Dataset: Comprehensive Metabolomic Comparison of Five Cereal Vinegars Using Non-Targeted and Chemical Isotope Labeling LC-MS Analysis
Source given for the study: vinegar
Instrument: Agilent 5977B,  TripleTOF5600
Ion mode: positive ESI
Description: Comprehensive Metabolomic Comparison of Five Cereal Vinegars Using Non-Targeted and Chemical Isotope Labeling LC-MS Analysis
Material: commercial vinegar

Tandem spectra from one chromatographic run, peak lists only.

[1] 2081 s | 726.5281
<MZ>119.085 129.056 413.293 413.335 547.404 681.403 681.467 726.528</MZ>
<ab>37.8 3.2 3.8 8.4 3.9 5.9 100.0 88.9</ab>

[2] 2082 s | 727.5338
<MZ>119.086 120.089 123.120 129.055 199.111 413.339 682.458 682.485 727.534</MZ>
<ab>20.7 15.6 2.6 5.0 3.4 6.4 36.1 40.3 100.0</ab>

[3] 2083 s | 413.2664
<MZ>301.136</MZ>
<ab>100.0</ab>

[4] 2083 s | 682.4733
<MZ>119.085 120.090 493.394 664.636 682.476</MZ>
<ab>18.5 9.7 3.3 11.4 100.0</ab>

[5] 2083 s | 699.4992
<MZ>119.085 120.091 129.053 133.063 426.325 562.386 682.470 682.511 699.507</MZ>
<ab>24.6 11.1 3.6 3.2 10.1 5.0 100.0 10.1 9.3</ab>

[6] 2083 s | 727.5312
<MZ>119.087 120.093 413.306 681.464 682.484</MZ>
<ab>30.4 7.5 11.7 3.8 100.0</ab>

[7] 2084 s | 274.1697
<MZ>57.073 70.067 77.041 88.076 106.085 128.064 129.070 152.062 171.041 173.043 173.059 201.045 256.252 256.265</MZ>
<ab>6.1 12.0 9.7 10.7 10.6 6.7 3.3 4.1 4.8 5.8 9.2 100.0 9.4 31.7</ab>

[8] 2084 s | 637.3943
<MZ>463.289 491.324 569.389</MZ>
<ab>48.1 99.1 100.0</ab>

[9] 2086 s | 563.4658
<MZ>125.060 133.068 145.101 153.053 163.041 191.096 191.111 209.117 237.109 293.178 433.301 507.393 563.472</MZ>
<ab>10.4 4.6 4.8 9.9 12.8 5.5 12.0 63.3 100.0 25.1 8.3 36.0 19.0</ab>

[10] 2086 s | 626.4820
<MZ>283.263 355.073 609.447 609.479 626.486</MZ>
<ab>100.0 4.9 21.4 3.2 26.8</ab>

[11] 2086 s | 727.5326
<MZ>119.086 120.092 268.260 413.330 681.471 682.466 682.504 727.539</MZ>
<ab>20.4 6.6 2.2 2.7 10.5 57.7 18.4 100.0</ab>

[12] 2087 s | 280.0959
<MZ>57.073 65.043 77.042 93.036 121.025 121.030 122.030 122.035 149.021 150.026 154.074 173.052 174.051 201.048 202.049</MZ>
<ab>3.8 6.1 7.9 3.9 5.5 5.5 4.4 4.4 100.0 74.7 8.1 7.9 6.6 36.3 44.1</ab>

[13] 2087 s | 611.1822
<MZ>73.049 147.064 148.071 207.037 221.087 222.082 222.096 248.999 265.017 267.003 268.001 281.053 282.051 326.967 327.959 341.017 355.067 356.067 384.955 400.976 401.977 401.995 416.023 416.039</MZ>
<ab>12.7 4.8 6.5 4.8 27.6 11.4 4.0 4.2 6.5 35.2 40.9 30.6 16.7 14.5 10.9 3.7 67.3 100.0 3.9 12.0 18.7 13.4 16.3 12.2</ab>

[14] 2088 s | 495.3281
<MZ>193.115 265.138 284.264 284.274 323.165 323.184</MZ>
<ab>12.5 9.8 5.1 15.2 16.2 100.0</ab>

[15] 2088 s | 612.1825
<MZ>73.047 89.061 147.067 207.033 221.083 223.071 248.988 250.957 250.996 251.977 266.012 266.997 268.003 268.983 268.998 281.052 282.062 283.031 283.050 326.981 328.951 355.071 355.106 356.063 356.084 357.064 386.928 400.986 401.979 402.965 402.977 402.996 417.030 417.038 579.131 612.191</MZ>
<ab>10.9 4.2 41.0 15.9 25.5 5.8 7.0 7.0 5.3 7.0 3.6 47.9 7.3 12.7 39.0 26.9 3.7 5.6 19.6 14.0 24.1 84.3 4.2 34.5 4.2 100.0 4.4 26.6 17.8 4.4 8.9 11.1 4.5 26.0 16.0 65.4</ab>

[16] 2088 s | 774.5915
<MZ>85.102 89.054 133.085 177.108 297.094 397.243 757.548 757.585 774.597</MZ>
<ab>1.1 5.7 8.7 3.6 4.2 3.6 16.8 18.4 100.0</ab>

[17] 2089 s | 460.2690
<MZ>69.035 91.050 105.070 107.079 107.090 119.084 129.050 135.080 281.138 295.116 415.221 460.272</MZ>
<ab>3.8 4.3 7.8 4.7 21.1 100.0 5.2 36.8 17.7 7.8 49.3 19.5</ab>

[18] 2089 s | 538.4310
<MZ>147.065 149.061 207.035 250.981 281.051 282.052 283.048 283.265 326.963 328.963 343.014 417.028 505.109 521.432</MZ>
<ab>5.6 8.8 3.3 3.6 24.0 7.7 37.5 100.0 6.2 13.6 6.4 4.1 14.9 3.9</ab>

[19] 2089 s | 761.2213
<MZ>147.067 148.065 281.050 283.045 284.047 342.006 344.015 430.086 431.080 761.231</MZ>
<ab>35.0 11.7 88.8 52.7 16.2 26.7 71.5 40.0 100.0 46.5</ab>

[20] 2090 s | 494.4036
<MZ>215.793 283.264 363.794 477.385</MZ>
<ab>11.1 100.0 7.7 13.2</ab>

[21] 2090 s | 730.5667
<MZ>89.057 113.138 133.081 177.109 221.131 299.283 299.302 353.216 503.322 713.485 713.530 713.560 730.562</MZ>
<ab>3.3 2.1 2.9 2.0 3.0 2.6 1.7 0.9 2.3 5.4 20.2 18.2 100.0</ab>

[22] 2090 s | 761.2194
<MZ>73.048 221.093 281.055 283.050 284.038 284.055 341.017 342.039 504.077 506.104 761.230</MZ>
<ab>2.8 16.4 37.1 3.7 11.2 3.7 12.2 12.3 14.9 14.9 100.0</ab>

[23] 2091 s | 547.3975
<MZ>135.114 193.007 193.021 305.139 311.265 511.466</MZ>
<ab>10.2 22.4 4.1 100.0 20.7 33.2</ab>

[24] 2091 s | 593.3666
<MZ>309.322 309.333 310.309 447.320 593.360</MZ>
<ab>3.0 8.9 41.4 24.9 100.0</ab>

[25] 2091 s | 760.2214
<MZ>73.049 147.062 208.032 221.084 223.072 268.000 269.002 281.041 281.059 282.046 283.041 283.063 341.021 343.016 356.072 357.066 415.034 417.026 417.049 429.085 430.105 431.088 503.116 504.126 505.105 505.131 760.226</MZ>
<ab>5.2 12.2 11.6 21.0 12.0 19.8 3.3 23.6 27.0 38.9 27.1 15.3 46.5 26.1 15.2 26.7 12.3 4.1 4.1 16.7 12.5 58.5 45.2 22.6 56.6 18.1 100.0</ab>

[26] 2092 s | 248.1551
<MZ>70.065 86.063 98.099 109.026 118.062 125.085 230.114 230.136</MZ>
<ab>11.0 4.1 32.6 4.6 4.8 19.7 26.7 100.0</ab>

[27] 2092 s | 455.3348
<MZ>72.083</MZ>
<ab>100.0</ab>

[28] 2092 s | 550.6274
<MZ>298.333 298.350 550.624</MZ>
<ab>4.8 8.2 100.0</ab>

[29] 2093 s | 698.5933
<MZ>119.082 310.275 425.302 425.331 551.491 551.514 681.418 681.457 681.483 698.583</MZ>
<ab>37.6 7.0 16.3 30.6 18.6 9.3 5.2 100.0 59.0 10.4</ab>

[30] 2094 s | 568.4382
<MZ>133.089 267.168 283.268 284.293 311.283 312.328 568.446</MZ>
<ab>21.3 8.1 12.5 54.1 8.7 13.1 100.0</ab>
